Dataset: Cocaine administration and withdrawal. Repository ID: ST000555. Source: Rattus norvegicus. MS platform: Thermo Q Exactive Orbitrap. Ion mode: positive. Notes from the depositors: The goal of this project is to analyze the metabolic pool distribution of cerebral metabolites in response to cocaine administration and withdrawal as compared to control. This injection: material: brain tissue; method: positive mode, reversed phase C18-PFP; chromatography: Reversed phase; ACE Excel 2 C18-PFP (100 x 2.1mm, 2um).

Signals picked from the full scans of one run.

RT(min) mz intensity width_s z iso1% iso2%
1.64 253.1 1.1e5 2 1 16 -
1.64 228.0 8.8e4 2 1 12 -
1.64 264.1 6.5e4 3 - - -
1.64 427.2 4.8e4 2 - - -
1.64 569.2 3.7e4 2 - - -
1.64 455.3 3.6e4 2 - - -
1.64 339.2 3.5e4 2 1 18 -
1.64 239.1 3.3e4 4 - - -
1.65 456.1 7.0e4 5 - - -
1.65 234.1 4.9e4 2 - - -
1.65 255.4 4.9e4 2 - - -
1.66 168.1 7.3e4 3 - - -
1.66 311.2 4.1e4 2 - - -
1.66 162.1 3.9e4 10 - - -
1.66 215.1 3.1e4 5 - - -
1.66 189.1 4.3e4 2 - - -
1.67 144.2 6.0e4 2 - - -
1.67 298.1 5.1e4 2 1 30 -
1.67 302.2 3.8e4 2 1 30 -
1.69 179.2 1.3e5 2 - - -
1.69 412.0 6.6e4 2 - - -
1.69 218.1 3.6e4 3 - - -
1.69 293.1 3.3e4 3 - - -
1.70 186.1 7.7e4 19 - - -
1.70 423.2 3.5e4 3 - - -
1.70 309.2 3.1e4 2 - - -
1.71 259.0 5.3e4 2 1 21 -
1.71 498.4 4.1e4 2 - - -
1.71 404.2 3.5e4 2 - - -
1.71 217.2 9.3e4 2 - - -
1.72 366.2 1.2e5 2 1 22 -
1.72 413.1 1.0e5 2 1 37 14
1.72 100.2 7.2e4 3 - - -
1.73 133.1 1.2e5 2 - - -
1.73 150.1 5.6e4 2 - - -
1.74 243.2 1.3e5 2 1 11 -
1.74 416.1 6.5e4 2 - - -
1.74 485.4 5.4e4 3 1 24 -
1.74 243.8 4.0e4 2 - - -
1.74 505.6 7.4e4 3 1 50 -
1.74 269.1 5.1e4 2 1 24 -
1.74 192.2 4.4e4 2 - - -
1.75 525.2 1.1e5 3 - - -
1.76 525.4 9.7e4 3 - - -
1.76 384.8 5.0e4 1 - - -
1.76 462.0 4.2e4 3 - - -
1.76 519.9 3.9e4 2 - - -
1.76 292.4 3.0e4 2 - - -
1.77 249.1 1.2e5 2 - - -
1.77 346.1 4.5e4 9 - - -
1.77 265.9 3.2e4 2 - - -
1.77 216.1 1.1e5 2 - - -
1.77 301.0 7.3e4 2 - - -
1.77 218.1 5.7e4 2 - - -
1.77 305.6 4.9e4 2 - - -
1.78 152.2 3.6e4 7 - - -
1.79 220.1 6.5e4 2 - - -
1.79 201.1 5.5e4 3 - - -
1.79 184.1 4.1e4 3 - - -
1.79 202.0 4.1e4 7 - - -
1.79 358.0 3.9e4 2 - - -
1.79 145.2 8.1e4 19 - - -
1.79 243.0 5.4e4 2 - - -
1.79 228.1 3.6e4 2 - - -
1.81 237.1 3.1e4 2 - - -
1.82 333.2 3.6e4 2 - - -
1.82 273.0 1.5e5 2 - - -
1.82 458.0 5.0e4 3 1 22 -
1.82 610.3 4.1e4 3 1 30 -
1.83 385.0 1.1e5 2 - - -
1.83 257.1 1.0e5 2 - - -
1.83 204.1 3.8e4 5 - - -
1.83 473.8 3.7e4 2 - - -
1.83 279.1 3.6e4 3 - - -
1.84 251.2 1.3e5 2 1 18 8
1.84 185.2 6.4e4 6 - - -
1.84 409.2 4.5e4 4 1 42 -
1.84 161.2 3.4e4 2 - - -
1.84 453.2 3.1e4 2 - - -
1.85 218.1 8.9e4 2 - - -
1.85 374.0 4.2e4 3 - - -
1.86 586.5 8.1e4 2 1 17 9
1.86 532.5 5.8e4 2 - - -
1.86 452.2 4.5e4 3 - - -
1.86 231.3 4.4e4 3 - - -
1.86 128.3 6.8e4 2 - - -
1.86 234.0 5.8e4 2 - - -
1.86 171.1 4.6e4 17 - - -
1.86 305.0 3.3e4 3 - - -
1.86 564.2 3.3e4 4 - - -
1.86 233.4 3.1e4 2 - - -
1.87 172.3 1.4e5 2 - - -
1.87 151.2 1.3e5 2 - - -
1.87 144.2 6.3e4 2 - - -
1.87 287.0 3.1e4 3 - - -
1.88 243.4 1.4e5 2 - - -
1.88 336.6 1.0e5 4 - - -
1.88 345.3 5.6e4 2 - - -
1.88 302.3 3.3e4 2 - - -
1.88 224.0 6.8e4 4 - - -
